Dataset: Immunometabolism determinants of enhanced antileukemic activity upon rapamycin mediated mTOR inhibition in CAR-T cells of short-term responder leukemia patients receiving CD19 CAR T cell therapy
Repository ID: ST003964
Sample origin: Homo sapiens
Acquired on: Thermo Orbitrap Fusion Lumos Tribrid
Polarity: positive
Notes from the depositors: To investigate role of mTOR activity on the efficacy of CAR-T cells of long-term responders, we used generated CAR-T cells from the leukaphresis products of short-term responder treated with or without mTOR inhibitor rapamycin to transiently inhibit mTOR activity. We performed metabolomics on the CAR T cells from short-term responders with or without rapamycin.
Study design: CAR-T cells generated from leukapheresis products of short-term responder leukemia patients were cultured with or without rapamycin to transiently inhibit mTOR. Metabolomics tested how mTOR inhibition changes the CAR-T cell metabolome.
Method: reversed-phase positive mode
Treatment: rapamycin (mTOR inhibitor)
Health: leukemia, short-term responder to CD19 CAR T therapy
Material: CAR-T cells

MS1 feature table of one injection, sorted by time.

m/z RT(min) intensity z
895.828 1.00 1.3e6 1
827.841 1.00 1.2e6 -
623.879 1.00 1.1e6 2
1031.800 1.00 9.6e5 -
801.835 1.00 8.1e5 -
492.884 1.00 7.7e5 -
869.823 1.00 7.0e5 -
903.815 1.00 6.9e5 -
628.858 1.00 6.9e5 -
631.867 1.00 6.4e5 -
794.349 1.00 6.3e5 -
1032.305 1.00 4.4e5 -
699.854 1.01 9.0e5 1
767.841 1.01 8.2e5 1
971.803 1.01 7.8e5 -
665.861 1.01 7.6e5 -
835.829 1.01 6.7e5 1
1099.786 1.01 6.6e5 -
1131.778 1.01 5.9e5 -
828.343 1.01 5.3e5 -
998.808 1.01 4.5e5 -
723.857 1.01 4.5e5 -
929.822 1.02 2.0e6 -
430.898 1.02 9.0e5 -
937.809 1.02 7.5e5 -
149.616 1.02 6.8e5 -
900.806 1.02 5.3e5 1
833.825 1.02 5.1e5 -
697.849 1.02 4.5e5 -
1088.793 1.03 1.4e6 -
793.847 1.03 1.4e6 -
1201.771 1.03 1.2e6 -
733.848 1.03 1.1e6 -
1010.311 1.03 8.7e5 -
861.501 1.03 8.6e5 -
1360.408 1.03 6.3e5 -
741.835 1.03 5.4e5 -
254.946 1.03 4.8e5 -
621.876 1.03 4.7e5 -
1020.472 1.04 1.8e6 -
